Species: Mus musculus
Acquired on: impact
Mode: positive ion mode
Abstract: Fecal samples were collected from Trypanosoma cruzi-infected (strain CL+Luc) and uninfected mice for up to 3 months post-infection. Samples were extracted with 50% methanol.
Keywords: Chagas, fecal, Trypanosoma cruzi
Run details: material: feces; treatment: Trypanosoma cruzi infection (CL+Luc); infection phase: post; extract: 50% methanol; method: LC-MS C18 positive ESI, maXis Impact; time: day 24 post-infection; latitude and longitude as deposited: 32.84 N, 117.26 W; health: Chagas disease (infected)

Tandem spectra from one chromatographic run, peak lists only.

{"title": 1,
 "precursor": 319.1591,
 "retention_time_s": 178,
 "peakList": {"303.130": 5, "302.129": 36, "284.119": 13, "280.208": 3, "278.226": 7, "278.137": 13, "277.133": 100, "260.126": 6, "259.122": 32, "235.184": 4, "233.144": 9, "232.086": 4, "231.081": 27, "230.092": 3, "151.127": 10, "151.067": 4, "150.060": 5, "132.049": 5}}

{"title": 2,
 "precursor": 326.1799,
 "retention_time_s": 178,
 "peakList": {"281.171": 15, "280.169": 100, "265.159": 6, "262.158": 7, "253.159": 5, "236.177": 3, "233.038": 3, "156.082": 3, "116.075": 4, "110.077": 15, "95.067": 4}}

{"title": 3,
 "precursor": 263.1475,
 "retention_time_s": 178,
 "peakList": {"247.076": 12, "221.060": 16, "203.050": 6, "177.061": 27, "170.065": 4, "149.065": 5, "145.033": 20, "121.089": 7, "120.086": 100, "117.039": 4, "116.075": 24, "103.060": 8, "70.072": 6}}

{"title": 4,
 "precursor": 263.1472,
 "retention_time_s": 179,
 "peakList": {"247.075": 6, "221.060": 10, "203.048": 4, "177.067": 8, "170.065": 3, "145.033": 5, "121.089": 8, "120.086": 100, "116.075": 22, "103.059": 11, "70.072": 5}}

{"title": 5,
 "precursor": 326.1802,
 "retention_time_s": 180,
 "peakList": {"282.183": 4, "281.171": 12, "280.169": 100, "265.159": 6, "262.159": 9, "253.156": 5, "185.169": 9, "162.060": 3, "156.080": 3, "146.067": 4, "130.092": 4, "116.075": 12, "110.076": 19, "86.102": 15, "84.088": 6, "70.072": 3}}

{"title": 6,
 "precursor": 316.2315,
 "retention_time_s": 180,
 "peakList": {"302.128": 33, "284.117": 16, "278.136": 6, "277.133": 100, "259.123": 34, "257.107": 5, "233.145": 9, "231.081": 29, "151.066": 6, "150.060": 8, "132.048": 8, "129.108": 6, "116.075": 6, "110.076": 8, "86.101": 11, "84.088": 6, "72.087": 5, "70.071": 4}}

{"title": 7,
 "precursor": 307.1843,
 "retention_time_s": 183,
 "peakList": {"243.116": 19, "221.047": 42, "203.039": 38, "188.075": 13, "171.104": 14, "170.101": 100, "156.085": 21, "155.079": 13, "146.064": 17, "146.032": 24, "137.064": 22, "130.070": 25, "128.076": 16, "112.091": 56, "110.078": 27, "86.102": 18, "84.087": 20, "70.071": 40}}

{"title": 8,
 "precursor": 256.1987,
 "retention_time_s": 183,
 "peakList": {"239.186": 10, "238.184": 100, "221.178": 7, "220.174": 59, "192.178": 4, "124.117": 4, "110.077": 4, "108.085": 4, "96.085": 4, "94.071": 3}}

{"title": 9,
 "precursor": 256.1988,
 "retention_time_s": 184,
 "peakList": {"239.187": 12, "238.184": 100, "221.177": 8, "220.174": 63, "198.152": 3, "192.179": 4, "124.117": 5, "122.101": 5, "108.087": 4, "96.086": 7, "94.070": 4}}

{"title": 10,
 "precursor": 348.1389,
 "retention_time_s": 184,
 "peakList": {"331.125": 13, "330.123": 100, "329.115": 7, "313.098": 7, "248.143": 13, "244.112": 41, "216.118": 7, "211.089": 3, "176.074": 5, "150.060": 3, "146.065": 4, "133.054": 5, "132.050": 56, "129.107": 7, "105.062": 12, "86.102": 3}}

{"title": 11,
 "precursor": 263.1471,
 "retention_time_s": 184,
 "peakList": {"184.137": 4, "121.089": 8, "120.086": 100, "116.076": 22, "103.059": 13, "84.086": 3, "70.071": 6}}

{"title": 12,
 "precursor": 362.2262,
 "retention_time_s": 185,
 "peakList": {"348.135": 16, "330.122": 16, "288.185": 14, "240.133": 11, "239.131": 100, "229.112": 13, "201.118": 10, "183.106": 28, "166.099": 11, "165.095": 100, "155.112": 30, "144.106": 22, "139.080": 38, "137.101": 74, "127.080": 9, "109.106": 28, "95.091": 72, "85.034": 61}}

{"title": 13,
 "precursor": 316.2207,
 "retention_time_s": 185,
 "peakList": {"277.131": 11, "195.096": 5, "173.134": 7, "159.118": 11, "150.096": 5, "136.079": 5, "130.091": 12, "129.107": 17, "128.112": 10, "123.122": 23, "116.076": 8, "115.044": 13, "110.077": 10, "102.096": 100, "86.102": 10, "84.086": 15, "81.075": 9, "72.086": 6}}

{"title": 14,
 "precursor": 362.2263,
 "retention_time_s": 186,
 "peakList": {"348.134": 7, "285.138": 8, "240.135": 10, "239.132": 87, "229.111": 10, "201.117": 7, "183.107": 21, "166.099": 9, "165.096": 100, "155.111": 32, "147.085": 7, "144.107": 20, "139.081": 46, "137.101": 78, "127.080": 8, "109.106": 29, "95.091": 72, "85.034": 67}}

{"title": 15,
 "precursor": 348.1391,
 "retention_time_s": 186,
 "peakList": {"348.135": 100, "331.125": 14, "330.123": 98, "329.116": 25, "313.096": 11, "248.146": 14, "244.112": 56, "211.092": 18, "187.112": 14, "157.101": 9, "156.082": 10, "152.077": 9, "146.066": 13, "132.049": 70, "120.085": 10, "110.077": 20, "105.063": 13, "86.102": 21}}

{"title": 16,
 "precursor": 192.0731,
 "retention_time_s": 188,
 "peakList": {"147.068": 7, "146.065": 100, "132.050": 7, "129.055": 4, "128.054": 43, "118.070": 7}}

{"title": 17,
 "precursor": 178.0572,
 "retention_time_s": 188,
 "peakList": {"178.054": 100, "160.045": 7, "150.059": 5, "146.065": 13, "136.045": 12, "133.055": 3, "132.049": 89, "130.069": 5, "129.035": 7, "128.055": 18, "114.039": 3, "110.065": 20, "105.041": 7, "104.055": 12, "92.056": 6}}

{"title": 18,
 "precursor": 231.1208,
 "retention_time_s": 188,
 "peakList": {"229.103": 10, "220.034": 12, "202.020": 7, "188.083": 6, "184.098": 21, "183.095": 100, "168.085": 24, "158.101": 65, "157.092": 12, "156.085": 11, "154.072": 6, "146.065": 38, "144.086": 12, "143.077": 40, "130.070": 15, "120.086": 8, "115.060": 11, "84.087": 7}}

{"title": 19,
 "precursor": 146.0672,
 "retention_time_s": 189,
 "peakList": {"146.065": 42, "130.045": 5, "129.051": 33, "128.054": 100, "119.057": 4, "118.069": 7, "117.061": 8, "105.049": 6, "95.053": 6, "91.060": 13}}

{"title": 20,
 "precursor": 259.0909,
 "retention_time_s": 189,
 "peakList": {"257.196": 7, "238.043": 5, "234.127": 13, "233.078": 11, "232.075": 100, "216.079": 16, "215.065": 11, "214.064": 92, "189.089": 10, "188.086": 99, "170.074": 30, "158.074": 6, "150.061": 5, "146.065": 21, "133.080": 6, "131.063": 7, "128.053": 8, "120.086": 29}}

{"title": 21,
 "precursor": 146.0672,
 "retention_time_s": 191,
 "peakList": {"146.064": 35, "130.045": 4, "129.051": 27, "128.054": 100, "119.053": 3, "118.068": 5, "117.062": 8, "105.050": 7, "101.044": 4, "91.060": 19}}

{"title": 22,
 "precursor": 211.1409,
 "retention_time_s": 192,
 "peakList": {"204.036": 4, "202.022": 18, "186.029": 3, "185.074": 7, "184.010": 10, "174.026": 4, "151.116": 3, "147.068": 9, "146.065": 100, "133.107": 6, "132.050": 6, "129.054": 5, "128.054": 39, "118.070": 6, "105.075": 3, "91.061": 3}}

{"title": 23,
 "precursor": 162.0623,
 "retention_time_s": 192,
 "peakList": {"162.059": 81, "145.052": 6, "144.049": 78, "134.064": 5, "117.058": 7, "116.054": 100, "89.044": 25}}

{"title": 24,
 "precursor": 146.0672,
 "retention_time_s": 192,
 "peakList": {"146.065": 37, "130.048": 5, "129.051": 34, "128.054": 100, "118.069": 6, "117.062": 8, "105.050": 7, "101.044": 4, "95.055": 4, "91.060": 18, "77.044": 3}}

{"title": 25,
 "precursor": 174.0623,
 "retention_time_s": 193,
 "peakList": {"147.067": 8, "146.064": 77, "132.049": 35, "129.051": 16, "128.054": 100, "118.069": 11, "117.062": 5, "105.049": 6, "104.055": 8, "91.059": 9}}

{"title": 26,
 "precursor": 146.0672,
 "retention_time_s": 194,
 "peakList": {"146.064": 34, "130.048": 5, "129.050": 36, "128.054": 100, "118.069": 6, "117.062": 10, "105.051": 7, "101.043": 4, "95.055": 4, "91.059": 18}}

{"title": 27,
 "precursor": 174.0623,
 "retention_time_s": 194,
 "peakList": {"147.068": 6, "146.065": 94, "133.051": 3, "132.049": 43, "129.053": 11, "128.054": 100, "118.068": 14, "117.060": 5, "105.051": 5, "104.054": 10, "91.059": 12}}

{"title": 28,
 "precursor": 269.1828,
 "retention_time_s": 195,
 "peakList": {"233.159": 27, "207.141": 28, "179.110": 59, "175.118": 29, "173.137": 38, "159.120": 25, "147.121": 48, "145.106": 34, "135.085": 36, "133.106": 100, "131.090": 28, "121.107": 31, "119.091": 42, "109.107": 27, "107.091": 59, "105.075": 69, "93.074": 31, "81.077": 26}}

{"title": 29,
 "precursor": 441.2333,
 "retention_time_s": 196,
 "peakList": {"405.205": 25, "387.194": 13, "358.188": 26, "357.184": 100, "311.177": 17, "291.173": 12, "279.173": 9, "265.128": 11, "264.127": 46, "251.129": 31, "246.116": 23, "228.107": 15, "214.051": 36, "210.116": 12, "198.095": 45, "171.085": 11, "132.085": 17, "120.085": 45}}

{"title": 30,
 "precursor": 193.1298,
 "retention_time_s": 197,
 "peakList": {"191.159": 3, "147.068": 13, "146.064": 100, "134.109": 4, "133.106": 59, "132.049": 17, "131.090": 9, "129.056": 9, "128.054": 52, "118.070": 7, "117.074": 4, "105.075": 44, "105.052": 3, "91.059": 28, "79.060": 4}}

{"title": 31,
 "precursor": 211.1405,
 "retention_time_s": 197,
 "peakList": {"155.075": 15, "151.116": 48, "147.122": 19, "137.064": 14, "134.109": 9, "133.106": 100, "131.091": 11, "119.090": 11, "113.065": 9, "109.107": 13, "109.070": 53, "107.091": 21, "105.075": 62, "95.055": 18, "93.076": 16, "91.060": 38, "81.076": 27, "79.060": 15}}

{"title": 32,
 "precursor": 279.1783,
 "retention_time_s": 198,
 "peakList": {"192.104": 4, "167.110": 12, "162.059": 3, "146.063": 5, "121.089": 6, "120.085": 100, "110.077": 6, "103.059": 11, "93.075": 4, "91.059": 4, "86.103": 4}}

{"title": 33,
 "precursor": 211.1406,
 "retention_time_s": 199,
 "peakList": {"151.117": 39, "147.121": 28, "137.064": 11, "134.110": 13, "133.106": 100, "123.121": 11, "119.091": 10, "109.106": 27, "109.068": 33, "107.091": 18, "105.075": 79, "103.060": 10, "95.055": 16, "93.075": 18, "91.060": 45, "81.076": 37, "79.061": 11, "67.061": 13}}

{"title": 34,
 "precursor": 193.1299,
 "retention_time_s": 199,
 "peakList": {"191.159": 4, "147.068": 12, "146.065": 100, "133.106": 28, "132.050": 16, "131.092": 5, "129.057": 9, "128.054": 56, "118.070": 6, "105.075": 28, "91.059": 16}}

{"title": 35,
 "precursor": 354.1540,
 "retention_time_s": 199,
 "peakList": {"293.133": 22, "281.133": 25, "279.116": 22, "275.122": 32, "267.113": 15, "249.105": 32, "225.092": 34, "207.082": 21, "181.101": 16, "175.093": 14, "163.092": 53, "159.095": 16, "152.075": 100, "150.059": 98, "146.064": 18, "136.082": 21, "134.064": 24, "130.070": 71}}

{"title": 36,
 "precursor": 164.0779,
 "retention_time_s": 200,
 "peakList": {"164.075": 100, "162.059": 23, "146.065": 29, "144.049": 16, "136.080": 13, "134.064": 7, "128.054": 7, "123.067": 6, "122.065": 84, "119.054": 12, "118.070": 40, "117.061": 13, "116.055": 25, "105.050": 10, "104.055": 27, "94.070": 30, "91.059": 28, "89.044": 9}}

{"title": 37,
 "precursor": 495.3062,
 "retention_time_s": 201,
 "peakList": {"495.299": 100, "479.275": 4, "478.273": 13, "467.276": 10, "466.273": 30, "453.259": 4, "452.257": 9, "422.218": 3, "421.216": 11, "350.178": 5, "324.162": 3, "271.100": 2, "253.090": 3, "225.095": 7, "155.123": 10, "129.143": 5, "112.117": 7, "100.081": 4}}

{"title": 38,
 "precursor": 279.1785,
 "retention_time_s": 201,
 "peakList": {"277.192": 7, "262.146": 5, "217.100": 9, "191.075": 18, "167.088": 6, "166.091": 14, "164.075": 14, "163.082": 5, "146.063": 6, "130.070": 5, "121.090": 9, "120.085": 83, "110.075": 10, "103.059": 12, "87.106": 5, "86.102": 100, "84.087": 9, "69.077": 7}}

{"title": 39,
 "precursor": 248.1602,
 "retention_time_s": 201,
 "peakList": {"226.097": 15, "225.095": 100, "210.071": 16, "207.084": 11, "182.077": 6, "179.088": 9, "156.126": 6, "155.123": 64, "131.053": 18, "129.142": 6, "120.061": 8, "119.055": 12, "113.076": 12, "112.117": 23, "107.054": 14, "105.074": 6, "91.060": 15, "84.087": 15}}

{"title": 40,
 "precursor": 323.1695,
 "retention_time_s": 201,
 "peakList": {"306.135": 5, "246.115": 9, "182.085": 10, "181.101": 17, "164.075": 41, "163.091": 8, "162.059": 21, "159.099": 4, "147.119": 5, "138.095": 4, "137.064": 6, "136.081": 18, "125.084": 8, "124.081": 100, "120.086": 8, "110.075": 7, "96.087": 11, "86.100": 4}}

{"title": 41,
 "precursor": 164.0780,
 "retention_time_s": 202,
 "peakList": {"164.075": 100, "162.060": 18, "146.064": 36, "144.049": 8, "136.080": 13, "128.054": 6, "123.067": 6, "122.065": 97, "119.054": 15, "118.070": 43, "117.062": 15, "116.054": 16, "105.050": 12, "104.054": 33, "95.055": 6, "94.070": 41, "93.063": 6, "91.060": 36}}

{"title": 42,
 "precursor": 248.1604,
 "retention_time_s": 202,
 "peakList": {"241.041": 8, "226.092": 10, "225.095": 100, "223.030": 8, "210.073": 10, "197.134": 7, "179.091": 7, "155.122": 48, "133.105": 18, "131.053": 12, "119.054": 7, "113.076": 8, "112.117": 26, "110.076": 7, "107.055": 11, "103.060": 12, "91.059": 21, "84.088": 14}}

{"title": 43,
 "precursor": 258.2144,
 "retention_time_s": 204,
 "peakList": {"241.204": 11, "240.200": 100, "223.192": 4, "222.189": 40, "95.091": 6, "81.076": 5, "70.070": 3}}

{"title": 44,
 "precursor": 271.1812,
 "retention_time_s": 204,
 "peakList": {"269.136": 20, "241.041": 36, "223.032": 48, "211.039": 20, "206.122": 18, "205.021": 18, "201.112": 14, "191.075": 42, "187.039": 23, "165.097": 15, "163.079": 30, "155.122": 38, "150.071": 39, "149.063": 20, "121.069": 54, "112.117": 39, "107.054": 100, "84.086": 33}}

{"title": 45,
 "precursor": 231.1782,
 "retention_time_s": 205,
 "peakList": {"211.078": 5, "205.103": 38, "187.087": 8, "161.080": 5, "133.106": 6, "132.105": 6, "131.084": 4, "130.070": 4, "107.088": 4, "107.053": 5, "105.076": 5, "91.060": 5, "86.102": 36, "79.061": 5, "72.087": 100}}

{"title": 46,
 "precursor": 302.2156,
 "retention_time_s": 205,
 "peakList": {"219.163": 6, "218.157": 27, "216.128": 5, "202.113": 11, "195.013": 8, "189.126": 10, "184.994": 5, "171.117": 8, "166.983": 6, "159.071": 6, "143.123": 88, "132.106": 20, "123.122": 5, "120.085": 7, "107.055": 6, "102.096": 7, "86.102": 100, "84.086": 7}}

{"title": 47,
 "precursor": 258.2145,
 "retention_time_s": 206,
 "peakList": {"241.203": 10, "240.200": 100, "223.191": 4, "222.189": 49, "120.086": 4, "95.091": 7, "93.074": 3, "81.076": 5}}

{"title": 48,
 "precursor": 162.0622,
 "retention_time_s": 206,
 "peakList": {"162.059": 100, "145.052": 2, "144.048": 17, "137.063": 1, "134.063": 5, "122.066": 4, "120.049": 5, "119.053": 2, "118.072": 2, "117.057": 2, "117.038": 2, "116.054": 34, "105.073": 2, "105.049": 2, "104.054": 2, "94.070": 1, "92.055": 3, "89.044": 20}}

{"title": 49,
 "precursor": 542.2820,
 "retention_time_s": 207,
 "peakList": {"488.241": 27, "458.231": 52, "331.190": 54, "323.163": 27, "313.179": 86, "295.168": 100, "293.153": 39, "279.173": 71, "279.138": 42, "269.154": 36, "265.158": 95, "251.143": 40, "236.117": 30, "218.106": 60, "200.095": 40, "187.148": 58, "184.065": 31, "86.102": 32}}

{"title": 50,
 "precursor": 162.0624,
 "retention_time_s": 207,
 "peakList": {"162.060": 100, "144.049": 23, "134.064": 3, "122.064": 2, "120.048": 5, "118.070": 2, "117.058": 3, "116.054": 46, "104.055": 1, "94.070": 3, "92.055": 2, "91.060": 2, "89.044": 16}}

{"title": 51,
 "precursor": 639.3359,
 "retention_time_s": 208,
 "peakList": {"585.293": 44, "555.284": 33, "488.240": 35, "470.231": 54, "440.219": 55, "387.194": 33, "377.211": 30, "369.185": 52, "359.199": 85, "342.194": 28, "341.188": 100, "339.173": 40, "312.182": 23, "311.179": 71, "282.138": 44, "264.127": 72, "217.123": 61, "116.076": 29}}

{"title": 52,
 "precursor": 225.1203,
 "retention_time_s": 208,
 "peakList": {"179.112": 6, "163.116": 9, "163.063": 8, "161.101": 14, "149.100": 10, "137.101": 58, "133.107": 38, "131.090": 13, "125.064": 7, "121.070": 7, "120.092": 6, "119.090": 100, "117.075": 16, "109.068": 11, "107.091": 11, "105.075": 29, "93.077": 10, "91.060": 50}}

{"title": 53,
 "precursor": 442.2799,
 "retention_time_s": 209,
 "peakList": {"425.246": 8, "294.221": 11, "278.198": 3, "277.195": 16, "276.211": 12, "223.148": 5, "220.137": 7, "207.125": 15, "206.122": 100, "205.137": 18, "149.064": 4, "107.054": 12, "72.087": 4}}

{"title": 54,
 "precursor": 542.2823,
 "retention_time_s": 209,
 "peakList": {"488.242": 26, "458.231": 55, "331.190": 35, "313.179": 76, "295.169": 81, "293.152": 38, "279.174": 82, "279.137": 37, "269.153": 29, "265.158": 100, "251.143": 35, "236.117": 26, "221.133": 24, "218.106": 52, "200.096": 41, "187.148": 47, "184.065": 26, "86.102": 26}}

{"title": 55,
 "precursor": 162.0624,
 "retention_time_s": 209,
 "peakList": {"162.060": 100, "144.049": 19, "134.064": 3, "129.048": 1, "120.049": 5, "117.058": 3, "116.054": 40, "94.071": 2, "92.055": 3, "89.044": 17}}

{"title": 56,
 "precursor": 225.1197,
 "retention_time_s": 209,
 "peakList": {"167.074": 11, "163.114": 6, "163.063": 100, "162.060": 41, "161.101": 9, "149.102": 8, "145.052": 18, "144.048": 11, "137.100": 28, "135.068": 10, "134.066": 12, "133.105": 22, "131.091": 10, "121.104": 9, "119.091": 63, "117.058": 8, "105.075": 15, "91.060": 28}}

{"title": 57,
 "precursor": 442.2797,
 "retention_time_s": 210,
 "peakList": {"425.246": 7, "294.221": 10, "278.199": 3, "277.195": 14, "276.211": 11, "223.147": 4, "220.137": 7, "207.125": 15, "206.122": 100, "205.138": 18, "149.064": 5, "107.054": 13, "72.087": 5}}

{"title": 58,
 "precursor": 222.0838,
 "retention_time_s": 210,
 "peakList": {"163.062": 8, "162.059": 100, "148.044": 6, "144.049": 16, "134.065": 12, "116.054": 6, "107.055": 5}}

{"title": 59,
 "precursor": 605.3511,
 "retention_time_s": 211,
 "peakList": {"472.269": 25, "436.246": 53, "406.237": 42, "359.184": 54, "341.173": 79, "331.189": 80, "323.164": 82, "313.179": 100, "297.148": 37, "295.168": 86, "293.153": 57, "279.137": 44, "265.158": 41, "236.116": 32, "229.159": 71, "218.106": 32, "215.143": 28, "116.075": 37}}

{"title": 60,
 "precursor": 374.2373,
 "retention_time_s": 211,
 "peakList": {"355.225": 8, "312.162": 10, "243.140": 54, "233.168": 12, "215.143": 32, "197.132": 37, "186.096": 11, "170.120": 8, "136.079": 14, "132.106": 32, "130.092": 9, "121.088": 8, "120.085": 79, "116.076": 41, "102.060": 16, "87.106": 9, "86.102": 100, "84.088": 16}}

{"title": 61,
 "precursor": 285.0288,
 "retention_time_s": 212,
 "peakList": {"158.011": 3, "157.018": 4, "156.016": 93, "130.022": 11, "120.061": 6, "110.064": 8, "109.053": 5, "108.049": 100, "93.060": 4, "92.055": 68}}

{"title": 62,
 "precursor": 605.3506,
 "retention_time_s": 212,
 "peakList": {"436.248": 53, "406.236": 50, "359.184": 51, "341.173": 81, "331.191": 85, "323.163": 78, "313.179": 100, "297.147": 46, "295.168": 80, "293.153": 56, "279.137": 53, "265.158": 47, "244.132": 47, "236.117": 47, "229.158": 67, "215.143": 40, "187.148": 40, "116.076": 38}}

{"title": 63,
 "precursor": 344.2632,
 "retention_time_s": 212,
 "peakList": {"298.074": 12, "245.189": 14, "229.158": 25, "213.162": 6, "204.068": 7, "199.185": 5, "187.149": 6, "186.175": 4, "185.169": 76, "183.155": 9, "142.129": 5, "132.104": 6, "110.076": 4, "93.076": 4, "86.102": 100, "84.087": 5, "72.086": 20, "70.070": 9}}

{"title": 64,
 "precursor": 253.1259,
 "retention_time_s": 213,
 "peakList": {"251.178": 10, "235.112": 87, "217.101": 15, "208.117": 8, "207.118": 75, "205.173": 13, "193.100": 6, "189.108": 16, "165.103": 8, "162.117": 17, "161.112": 100, "161.081": 7, "148.101": 14, "147.096": 70, "145.105": 8, "133.079": 8, "131.090": 6, "107.053": 14}}

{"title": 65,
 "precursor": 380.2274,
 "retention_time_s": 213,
 "peakList": {"215.142": 3, "188.151": 9, "187.148": 100, "166.091": 3, "143.123": 8, "142.127": 17, "120.086": 8, "101.076": 9, "86.102": 21, "74.066": 4}}

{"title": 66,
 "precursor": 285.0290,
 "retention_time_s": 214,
 "peakList": {"158.013": 3, "157.019": 5, "156.016": 96, "152.021": 3, "132.018": 4, "130.021": 12, "120.061": 5, "110.065": 9, "109.053": 5, "108.049": 100, "93.058": 4, "92.055": 58}}

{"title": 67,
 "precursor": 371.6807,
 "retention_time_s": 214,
 "peakList": {"245.132": 46, "233.167": 10, "218.140": 11, "217.137": 100, "181.102": 10, "181.064": 15, "171.027": 14, "170.096": 14, "153.071": 57, "142.036": 13, "139.056": 11, "121.047": 16, "120.086": 33, "111.061": 16, "110.076": 98, "86.102": 20, "84.051": 9, "70.071": 18}}

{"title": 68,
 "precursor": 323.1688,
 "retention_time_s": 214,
 "peakList": {"182.085": 19, "165.078": 6, "164.075": 100, "137.083": 4, "136.080": 39, "124.080": 26, "96.086": 3}}

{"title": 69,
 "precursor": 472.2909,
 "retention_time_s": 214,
 "peakList": {"470.157": 30, "469.163": 37, "455.256": 16, "307.207": 19, "306.220": 13, "277.194": 17, "276.210": 14, "237.134": 16, "236.131": 100, "235.149": 23, "207.124": 15, "206.121": 98, "205.137": 18, "137.065": 25, "129.107": 11, "120.086": 15, "86.102": 20, "72.086": 12}}

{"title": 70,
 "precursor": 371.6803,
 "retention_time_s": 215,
 "peakList": {"245.131": 36, "218.139": 9, "217.137": 88, "181.064": 16, "171.027": 11, "170.097": 20, "154.067": 12, "153.070": 56, "142.037": 12, "139.056": 13, "121.047": 14, "120.086": 39, "111.059": 20, "110.076": 100, "86.102": 20, "84.087": 13, "84.050": 14, "70.071": 31}}

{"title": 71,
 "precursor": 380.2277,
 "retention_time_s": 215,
 "peakList": {"215.143": 6, "188.151": 13, "187.148": 100, "166.090": 6, "143.122": 7, "142.127": 22, "124.118": 3, "120.086": 13, "110.075": 6, "101.077": 9, "86.102": 24, "74.066": 4}}

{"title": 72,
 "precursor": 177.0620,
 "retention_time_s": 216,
 "peakList": {"160.045": 13, "151.044": 10, "149.065": 33, "145.033": 34, "142.039": 5, "134.042": 45, "118.042": 4, "117.038": 56, "106.046": 20, "105.042": 4, "104.055": 8, "91.058": 9, "90.047": 4, "89.044": 100, "78.050": 9}}

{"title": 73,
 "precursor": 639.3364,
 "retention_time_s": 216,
 "peakList": {"621.315": 15, "555.282": 19, "470.232": 26, "440.219": 38, "341.174": 20, "331.189": 18, "324.167": 12, "323.163": 57, "313.178": 38, "296.171": 15, "295.168": 96, "293.152": 51, "279.137": 26, "265.158": 53, "264.145": 19, "263.142": 100, "120.086": 31, "116.076": 34}}

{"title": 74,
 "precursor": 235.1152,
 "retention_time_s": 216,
 "peakList": {"235.111": 13, "218.105": 3, "217.102": 34, "192.089": 9, "191.086": 100, "189.106": 17, "174.081": 12, "173.075": 35, "162.116": 4, "161.111": 25, "161.076": 5, "148.100": 4, "147.096": 48, "146.089": 7, "145.081": 29, "120.088": 4, "118.070": 19, "116.056": 4}}
